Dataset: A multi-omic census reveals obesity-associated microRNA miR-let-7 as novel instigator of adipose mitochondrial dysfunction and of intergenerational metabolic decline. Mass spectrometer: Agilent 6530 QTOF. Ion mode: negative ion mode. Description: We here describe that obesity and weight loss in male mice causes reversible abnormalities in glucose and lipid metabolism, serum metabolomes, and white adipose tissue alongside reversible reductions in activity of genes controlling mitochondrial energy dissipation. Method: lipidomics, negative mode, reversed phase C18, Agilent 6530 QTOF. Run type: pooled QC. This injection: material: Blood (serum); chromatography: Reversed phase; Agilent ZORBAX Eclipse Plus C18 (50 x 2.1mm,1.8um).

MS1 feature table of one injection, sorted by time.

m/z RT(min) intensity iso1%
829.539 4.58 1.2e3 -
221.012 4.58 1.1e3 -
1001.571 4.58 2.0e3 -
792.531 4.58 1.7e3 -
411.351 4.58 1.3e3 -
1330.065 4.58 1.2e3 101
288.018 4.58 1.2e3 -
513.339 4.58 1.1e3 -
300.014 4.59 1.4e3 -
1025.553 4.59 1.4e3 66
521.385 4.59 1.2e3 -
449.158 4.59 1.2e3 -
859.552 4.59 1.2e3 -
197.053 4.60 2.2e3 -
684.542 4.60 2.1e3 50
774.541 4.60 1.5e3 -
744.563 4.61 2.2e3 56
798.541 4.61 1.7e3 -
269.093 4.62 1.4e3 -
431.178 4.62 1.1e3 -
1256.002 4.62 1.1e3 88
776.586 4.62 2.0e3 -
799.544 4.63 1.1e3 -
454.121 4.64 2.4e3 -
997.562 4.64 1.8e3 -
1021.526 4.64 1.5e3 65
983.526 4.65 1.5e3 62
481.392 4.65 1.4e3 -
1147.525 4.67 3.0e3 58
998.567 4.67 1.1e3 -
806.597 4.68 2.3e3 48
777.563 4.68 2.3e3 46
1071.537 4.68 1.2e3 54
455.111 4.68 1.2e3 -
1132.561 4.69 2.7e3 42
1213.559 4.69 1.6e3 74
817.562 4.69 1.4e3 -
659.514 4.70 2.7e3 -
764.550 4.70 2.5e3 54
711.519 4.71 3.0e3 54
874.555 4.71 1.7e3 64
431.161 4.71 1.3e3 -
1229.525 4.71 1.2e3 -
267.235 4.71 1.1e3 -
225.008 4.72 3.1e3 -
337.235 4.72 1.8e3 -
337.309 4.72 1.3e3 -
254.223 4.72 1.3e3 -
1060.570 4.72 1.3e3 -
499.175 4.73 2.8e3 24
751.533 4.73 2.8e3 -
978.569 4.73 2.4e3 48
856.576 4.73 2.1e3 67
426.369 4.73 1.5e3 -
367.360 4.73 1.2e3 -
559.474 4.74 2.7e3 40
431.177 4.74 1.3e3 -
138.023 4.74 1.1e3 -
944.559 4.75 2.0e3 69
203.035 4.75 1.4e3 -
292.041 4.75 1.1e3 -
740.532 4.75 1.1e3 -
475.216 4.76 1.6e3 -
382.138 4.76 1.5e3 -
421.224 4.76 1.5e3 -
160.979 4.76 1.4e3 -
240.980 4.76 1.1e3 -
797.556 4.77 1.7e3 -
446.375 4.77 1.7e3 -
280.110 4.77 1.4e3 -
655.526 4.77 1.4e3 -
884.556 4.77 1.4e3 -
160.065 4.77 2.5e3 -
139.010 4.77 2.4e3 -
339.205 4.77 2.0e3 -
746.577 4.77 1.6e3 -
558.460 4.77 1.5e3 -
115.034 4.77 1.4e3 -
321.013 4.77 1.4e3 -
219.023 4.77 1.1e3 -
504.380 4.77 1.1e3 -
551.035 4.78 2.9e3 -
430.160 4.78 2.7e3 -
101.024 4.78 2.5e3 -
359.191 4.78 2.4e3 -
381.235 4.78 2.0e3 -
283.112 4.78 1.8e3 -
485.281 4.78 1.6e3 -
169.018 4.78 1.5e3 -
539.376 4.78 1.4e3 -
202.072 4.78 1.3e3 -
329.019 4.78 1.3e3 -
579.404 4.78 1.2e3 -
841.556 4.78 1.2e3 -
425.258 4.78 1.1e3 -
1478.869 4.78 1.1e3 86
374.997 4.79 3.1e3 -
151.004 4.79 3.1e3 -
449.154 4.79 2.8e3 32
456.999 4.79 2.8e3 -
